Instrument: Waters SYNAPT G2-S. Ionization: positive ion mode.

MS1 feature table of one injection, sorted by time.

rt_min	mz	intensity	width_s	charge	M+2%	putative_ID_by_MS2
1.92	413.105	2.5e3	32	-	-
1.92	286.072	2.5e3	32	-	-
1.92	206.118	2.4e3	29	-	-
1.92	292.118	2.3e3	34	-	-
1.92	415.119	2.1e3	16	-	-
1.98	316.175	2.4e5	12	-	-
1.98	181.072	1.9e5	20	-	-
1.98	188.071	1.3e5	17	-	-	C11H10NO2+
1.98	146.060	5.9e4	17	-	-
1.98	302.195	4.4e4	17	-	-
1.98	151.039	4.0e4	12	-	-
1.98	344.206	2.5e4	17	-	-
1.98	143.071	2.0e4	16	-	-
1.98	118.066	1.7e4	17	-	-
1.98	153.055	1.7e4	20	-	-
1.98	235.107	1.5e4	12	-	-
1.98	197.092	1.5e4	20	-	-
1.98	281.149	1.4e4	12	-	-
1.98	190.086	1.3e4	17	-	-
1.98	205.097	1.3e4	17	-	-
1.98	223.058	1.2e4	20	-	-
1.98	137.060	1.1e4	29	-	-
1.98	245.098	1.0e4	17	-	-
1.98	423.087	9.2e3	16	-	-
1.98	195.064	8.9e3	37	-	-
1.98	213.123	8.6e3	17	-	-
1.98	255.084	8.2e3	20	-	-
1.98	286.139	8.0e3	17	-	-
1.98	125.060	7.3e3	20	-	-
1.98	134.060	7.1e3	17	-	-
1.98	567.129	7.0e3	20	-	-
1.98	243.084	6.8e3	34	-	-
1.98	211.108	6.8e3	25	-	-
1.98	176.070	6.8e3	24	-	-
1.98	352.101	6.6e3	37	-	-
1.98	399.125	6.4e3	25	-	-
1.98	174.091	6.2e3	12	-	-
1.98	367.099	6.0e3	25	-	-
1.98	383.094	5.8e3	20	-	-
1.98	167.070	5.7e3	20	-	-
1.98	257.099	5.1e3	25	-	-
1.98	210.112	5.0e3	24	-	-
1.98	248.130	4.9e3	37	-	-
1.98	183.113	4.5e3	12	-	-
1.98	163.039	4.2e3	25	-	-
1.98	132.081	4.0e3	34	-	-
1.98	229.067	3.9e3	29	-	-
1.98	269.150	3.7e3	24	-	-
1.98	346.221	3.7e3	25	-	-
1.98	198.113	3.7e3	25	-	-
1.98	207.064	3.6e3	20	-	-
1.98	160.076	3.5e3	41	-	-
1.98	266.102	3.5e3	24	-	-
1.98	139.039	3.5e3	29	-	-
1.98	269.111	3.5e3	24	-	-
1.98	111.044	3.4e3	17	-	-
1.98	215.088	3.4e3	34	-	-
1.98	453.099	3.3e3	46	-	-
1.98	366.117	3.2e3	49	-	-
1.98	396.128	3.0e3	54	-	-
1.98	178.123	3.0e3	37	-	-
1.98	232.096	2.9e3	20	-	-
1.98	234.112	2.9e3	24	-	-
1.98	439.120	2.8e3	37	-	-
1.98	177.103	2.7e3	20	-	-
1.98	236.128	2.7e3	34	-	-
1.98	227.139	2.7e3	25	-	-
1.98	250.069	2.7e3	20	-	-
1.98	150.055	2.6e3	46	-	-
1.98	246.076	2.6e3	20	-	-
1.98	218.081	2.6e3	29	-	-
1.98	369.115	2.5e3	25	-	-
1.98	206.081	2.5e3	46	-	-
1.98	169.050	2.5e3	20	-	-
1.98	210.075	2.5e3	42	-	-
1.98	199.095	2.5e3	44	-	-
1.98	216.101	2.5e3	25	-	-
1.98	267.083	2.5e3	29	-	-
1.98	141.055	2.4e3	46	-	-
1.98	280.118	2.3e3	33	-	-
1.98	191.069	2.3e3	34	-	-
1.98	289.124	2.3e3	16	-	-
1.98	297.093	2.2e3	24	-	-
2.04	211.058	2.4e5	16	-	-
2.04	319.135	5.2e4	24	-	-
2.04	395.093	4.9e4	16	-	-
2.04	162.055	3.5e4	16	-	-
2.04	325.088	1.9e4	16	-	-
2.04	338.086	1.4e4	25	-	-
2.04	261.123	1.0e4	20	-	-
2.04	239.089	9.6e3	25	-	-
2.04	295.127	7.9e3	12	-	-
2.04	325.125	7.1e3	33	-	-
2.04	194.081	7.1e3	20	-	-
2.04	252.085	6.4e3	25	-	-
2.04	219.063	4.8e3	29	-	-
2.04	236.091	4.8e3	34	-	-
2.04	368.136	4.7e3	20	-	-
2.04	425.141	4.5e3	29	-	-
2.04	283.078	4.0e3	20	-	-
2.04	371.094	4.0e3	29	-	-
2.04	385.146	3.7e3	17	-	-
2.04	437.104	3.5e3	29	-	-
2.04	225.074	3.4e3	42	-	-
2.04	251.090	3.4e3	54	-	-
2.04	169.134	2.9e3	24	-	-
2.04	252.123	2.7e3	29	-	-
2.04	306.135	2.6e3	29	-	-
2.04	304.119	2.5e3	20	-	-
2.04	452.154	2.3e3	29	-	-
2.04	278.101	2.2e3	42	-	-
2.04	427.120	2.1e3	33	-	-
2.13	197.128	3.1e4	13	-	-
2.13	360.201	2.4e4	17	-	-
2.13	241.105	1.1e4	25	-	-
2.13	365.083	9.1e3	25	-	-
2.13	165.054	7.1e3	17	-	-
2.13	193.049	5.6e3	25	-	-
2.13	409.109	5.6e3	20	-	-
2.13	357.115	4.9e3	13	-	-
2.13	327.140	4.5e3	20	-	-
2.13	379.099	4.2e3	32	-	-
2.13	403.156	3.6e3	13	-	-
2.13	181.085	2.7e3	49	-	-
2.13	235.058	2.6e3	29	-	-
2.13	189.053	2.5e3	34	-	-
2.13	211.095	2.4e3	53	-	-
2.13	235.096	2.2e3	24	-	-
2.13	384.129	2.2e3	29	-	-
2.13	205.048	2.2e3	22	-	-
2.19	393.078	4.1e4	22	-	-
2.19	340.175	2.8e4	17	-	-
2.19	179.070	1.2e4	17	-	-
2.19	192.065	1.2e4	22	-	-
2.19	381.078	7.8e3	22	-	-
2.19	303.140	6.7e3	29	-	-
2.19	423.126	6.4e3	17	-	-
2.19	276.083	5.3e3	25	-	-
2.19	311.146	3.7e3	34	-	-
2.19	355.099	3.4e3	33	-	-
2.19	119.049	2.3e3	37	-	-
2.19	373.111	2.2e3	25	-	-
2.19	407.093	2.2e3	33	-	-
2.27	130.050	4.5e5	13	-	-
2.27	265.117	4.4e5	13	-	-	C13H16N2O4 [M+H]+
2.27	243.134	9.0e4	22	-	-
2.27	248.091	8.1e4	13	-	-
2.27	129.066	5.9e4	13	-	-
2.27	136.076	5.7e4	13	-	-
2.27	247.107	4.4e4	13	-	-
2.27	147.077	3.7e4	22	-	-
2.27	226.107	1.7e4	29	-	-
2.27	401.140	1.6e4	17	-	-
2.27	220.060	1.4e4	17	-	-
2.27	220.097	1.1e4	17	-	-
2.27	267.121	8.2e3	24	-	-
2.27	330.191	7.9e3	12	-	-
2.27	259.076	7.4e3	32	-	-
2.27	276.124	5.8e3	17	-	-
2.27	421.109	4.7e3	22	-	-
2.27	174.055	3.9e3	46	-	-
2.27	264.086	2.5e3	62	-	-
2.27	266.138	2.4e3	37	-	-
2.27	139.075	2.1e3	53	-	-
2.33	118.066	4.2e5	17	-	-
2.33	177.055	1.5e5	17	1	-
2.33	145.029	7.9e4	17	-	-
2.33	274.068	2.9e4	20	-	-
2.33	123.044	2.5e4	20	-	-
2.33	117.034	1.9e4	20	-	-
2.33	152.071	1.7e4	24	-	-
2.33	186.054	1.5e4	17	-	-
2.33	164.071	1.4e4	17	-	-
2.33	149.060	1.4e4	17	-	-
2.33	180.065	8.7e3	20	-	-
2.33	350.085	6.7e3	29	-	-
2.33	158.060	6.5e3	20	-	-
2.41	391.099	4.7e4	20	-	-
2.41	147.044	1.6e4	20	-	-
2.41	326.195	1.1e4	20	-	-
2.41	359.131	6.3e3	29	-	-
2.41	342.190	6.0e3	32	-	-
2.41	308.149	4.8e3	25	-	-
2.41	395.130	4.8e3	25	-	-
2.41	425.176	4.2e3	20	-	-
2.41	204.101	3.7e3	46	-	-
2.41	318.227	3.6e3	12	-	-
2.41	249.074	2.9e3	32	-	-
2.41	316.122	2.4e3	20	-	-
2.41	183.101	2.2e3	37	-	-
2.47	302.196	9.2e4	17	1	-
2.47	283.115	4.0e4	25	-	-
2.47	146.060	2.1e4	17	-	-
2.47	229.104	1.0e4	20	-	-
2.47	337.088	2.9e3	20	-	-
2.53	381.116	1.7e4	15	1	-
2.53	239.089	8.0e3	20	-	-
2.53	269.135	7.9e3	15	-	-
2.53	232.027	4.4e3	29	-	-
2.53	265.105	4.2e3	40	-	-
2.53	205.085	4.0e3	29	-	-
2.53	463.120	3.3e3	15	-	-
2.53	309.130	2.2e3	41	-	-
2.61	225.110	1.4e5	17	-	-
2.61	328.211	1.9e4	20	1	-
2.61	135.044	1.3e4	25	-	-
2.61	230.079	1.2e4	17	-	-
2.61	377.083	1.1e4	20	-	-
2.61	149.096	6.9e3	17	-	-
2.61	427.155	6.7e3	17	-	-
2.61	493.130	6.2e3	15	-	-
2.61	355.099	6.0e3	17	-	-
2.61	289.112	5.9e3	22	-	-
2.61	247.094	4.5e3	37	-	-
2.61	215.104	3.1e3	29	-	-
2.61	259.095	2.9e3	20	-	-
2.61	167.107	2.6e3	24	-	-
2.61	157.086	2.6e3	17	-	-
2.61	373.146	2.6e3	29	-	-
2.61	107.086	2.5e3	17	-	-
2.61	187.109	2.5e3	24	-	-
2.61	317.100	2.2e3	12	-	-
2.66	211.144	6.8e4	29	-	-
2.66	241.104	2.1e4	17	-	-
2.66	266.102	9.7e3	22	-	-
2.66	387.126	6.7e3	20	-	-
2.66	334.091	3.6e3	13	-	-
2.66	155.070	2.5e3	29	-	-
2.75	374.084	6.6e4	12	-	-
2.75	237.073	3.3e4	17	-	-
2.75	130.066	2.8e4	12	-	-
2.75	199.022	2.7e4	17	-	-
2.75	176.071	1.4e4	20	-	-
2.75	251.126	3.9e3	25	-	-
2.75	201.956	2.6e3	17	-	-
2.80	285.185	9.8e3	29	-	-
2.80	179.987	8.4e3	12	-	-
2.80	163.007	5.2e3	15	-	-
2.80	151.076	5.2e3	17	-	-
2.80	193.086	5.0e3	17	-	-
2.80	206.080	3.9e3	17	-	-
2.80	109.065	3.9e3	17	-	-
2.80	207.982	2.5e3	12	-	-
2.88	344.206	1.3e4	29	1	-
2.88	397.110	1.2e4	17	1	-
2.88	137.060	8.0e3	15	-	-
2.88	335.159	6.6e3	25	-	-
2.88	296.149	6.4e3	20	-	-
2.88	221.079	6.3e3	33	-	-
2.88	274.106	3.4e3	15	-	-
2.88	163.076	3.3e3	15	-	-
2.88	233.080	2.5e3	62	-	-
2.94	279.132	7.1e5	17	-	-
2.94	257.149	4.2e5	12	-	-	C12H21N2O4+
2.94	130.050	3.7e4	17	-	-
2.94	399.125	1.9e4	17	1	-
2.94	129.067	1.5e4	17	-	-
2.94	407.094	1.3e4	17	-	-
2.94	262.105	1.2e4	20	-	-
2.94	208.095	9.4e3	25	-	-
2.94	281.137	8.3e3	25	-	-
2.94	223.094	7.0e3	25	-	-
2.94	148.077	5.8e3	37	-	-
2.94	343.136	3.9e3	33	-	-
2.94	307.115	2.8e3	17	-	-
2.94	227.126	2.6e3	24	-	-
2.94	231.063	2.1e3	25	-	-
2.94	293.147	2.1e3	17	-	-
3.00	207.100	7.4e3	24	-	-
3.00	383.130	7.1e3	37	-	-
3.00	197.081	4.2e3	20	-	-
3.00	367.099	3.9e3	25	-	-
3.00	273.050	2.4e3	12	-	-
3.08	367.135	6.1e3	20	-	-
3.08	521.234	6.0e3	29	-	-
3.08	395.133	4.2e3	29	-	-
3.08	323.156	4.2e3	28	-	-
3.08	209.080	3.9e3	20	-	-
3.08	123.081	2.5e3	17	-	-
3.14	191.071	2.8e4	17	-	-	C11H11O3+
3.14	272.185	2.6e4	17	-	-
3.14	330.227	1.2e4	17	1	-
3.14	291.131	3.8e3	20	-	-
3.14	209.115	2.8e3	32	-	-
3.14	407.130	2.6e3	56	-	-
3.22	284.185	2.2e4	21	-	-
3.22	235.058	1.1e4	24	-	-
3.22	387.161	7.1e3	17	-	-
3.22	427.156	3.8e3	17	-	-
3.28	483.146	1.5e4	49	-	-
3.28	267.121	8.3e3	20	-	-
3.28	130.066	6.9e3	17	-	-
3.28	188.071	6.4e3	25	-	-
3.28	146.061	2.7e3	25	-	-
3.28	307.115	2.6e3	25	-	-
3.36	165.091	1.7e4	20	-	-
3.36	346.222	1.3e4	24	-	-
3.36	385.146	9.8e3	15	1	-
3.36	473.198	3.4e3	20	-	-
3.36	409.145	2.8e3	20	-	-
3.36	137.097	2.2e3	32	-	-
3.42	332.242	1.9e4	15	-	-
3.42	135.044	1.3e4	20	1	-
3.42	429.185	2.3e3	20	-	-
3.47	415.099	2.0e4	12	-	-
3.47	337.089	1.3e4	32	-	-
3.47	221.079	1.3e4	20	1	-
3.47	462.232	1.1e4	20	1	-
3.47	171.081	9.3e3	15	-	-
3.47	407.094	8.0e3	20	-	-
3.47	181.086	7.4e3	20	-	-
3.47	135.081	4.2e3	20	-	-
3.47	209.080	3.4e3	15	-	-
3.55	349.089	4.5e4	13	-	-
3.55	391.099	1.6e4	17	-	-
3.55	302.196	8.9e3	13	1	-
3.55	199.022	7.6e3	17	-	-
3.55	151.076	6.0e3	17	-	-
3.55	225.110	4.9e3	17	-	-
3.55	130.050	4.1e3	17	-	-
3.55	215.068	4.0e3	23	-	-
3.61	170.060	1.1e5	20	-	-
3.61	115.055	5.1e3	16	-	-
3.69	483.146	3.0e4	16	-	-
3.69	130.066	9.6e3	16	-	-
3.69	267.121	9.1e3	12	-	-
3.69	307.115	4.3e3	23	-	-
3.69	249.111	4.0e3	16	-	-
3.69	207.101	3.7e3	16	-	-
3.69	165.055	2.8e3	13	-	-
3.69	477.134	2.3e3	28	-	-
3.75	481.130	8.0e3	12	-	-
3.75	449.140	4.5e3	12	-	-
3.75	383.130	2.5e3	16	-	-
3.75	305.099	2.5e3	20	-	-
3.83	131.049	6.1e4	20	-	-
3.83	103.055	3.6e4	28	-	-
3.83	415.098	1.2e4	12	-	-
3.83	118.065	3.8e3	25	-	-
3.83	171.081	2.8e3	15	-	-
3.83	113.986	2.8e3	12	-	-
3.83	263.089	2.8e3	20	-	-
3.83	421.110	2.6e3	15	-	-
3.89	425.142	3.7e3	28	1	-
3.94	185.116	3.0e3	32	-	-
4.02	265.104	5.6e3	23	1	-
4.02	399.161	3.4e3	20	-	-
4.08	197.081	7.6e3	12	-	-
4.08	328.211	3.5e3	25	-	-
4.08	333.130	2.5e3	36	-	-
4.16	239.139	1.5e4	28	-	-	C12H19N2O3+
4.16	287.200	5.0e3	36	-	-
4.16	233.076	4.7e3	12	-	-
4.16	397.146	4.3e3	23	-	-
4.16	139.007	3.4e3	28	-	-
4.16	431.133	2.3e3	28	-	-
4.16	409.145	2.2e3	16	-	-
4.22	519.218	1.3e4	12	-	-
4.22	303.195	4.8e3	17	-	-
4.22	285.184	4.7e3	17	-	-
4.30	293.146	4.8e5	12	1	1
4.30	271.165	1.9e5	12	1	-
4.30	369.151	1.2e5	20	1	-
4.30	130.050	3.6e4	12	-	-
4.30	254.138	2.3e4	12	-	-
4.30	147.077	1.9e4	12	-	-
4.30	125.096	1.9e4	12	-	-
4.30	129.066	1.8e4	12	-	-
4.30	315.128	1.3e4	12	-	-
4.30	203.110	8.9e3	23	-	-
4.30	311.148	7.2e3	23	-	-
4.30	290.138	5.8e3	20	-	-
4.30	385.145	4.0e3	17	-	-
4.30	391.133	3.6e3	23	-	-
4.30	221.078	3.1e3	20	-	-
4.30	193.121	2.7e3	20	-	-
4.30	209.115	2.6e3	15	-	-
4.30	107.086	2.6e3	15	-	-
4.30	135.117	2.6e3	15	-	-
4.30	283.094	2.2e3	12	-	-
4.36	429.172	8.0e4	12	-	-	C18H30NaO10+
4.36	130.066	3.9e4	12	-	-	C9H8N+
4.36	286.200	8.8e3	20	-	-
4.36	223.072	6.1e3	15	-	-
4.36	390.078	4.8e3	20	-	-
4.42	253.141	3.7e3	45	-	-
4.55	369.151	1.8e4	13	1	-
4.63	330.227	8.0e4	13	-	-
4.69	285.184	1.7e4	13	-	-	C19H25O2+
4.82	413.140	4.7e3	25	-	-
4.82	121.065	4.0e3	28	-	-
4.82	167.070	4.0e3	20	-	-
4.82	385.146	3.0e3	20	-	-
4.88	537.228	3.4e3	16	-	-
4.88	165.091	2.9e3	28	-	-
4.96	286.201	7.7e5	16	-	-
4.96	333.130	3.0e3	20	-	-
4.96	249.109	2.8e3	16	-	-
5.02	450.174	4.6e4	21	-	-	C22H28NO9+
5.02	267.120	2.3e4	16	1	-
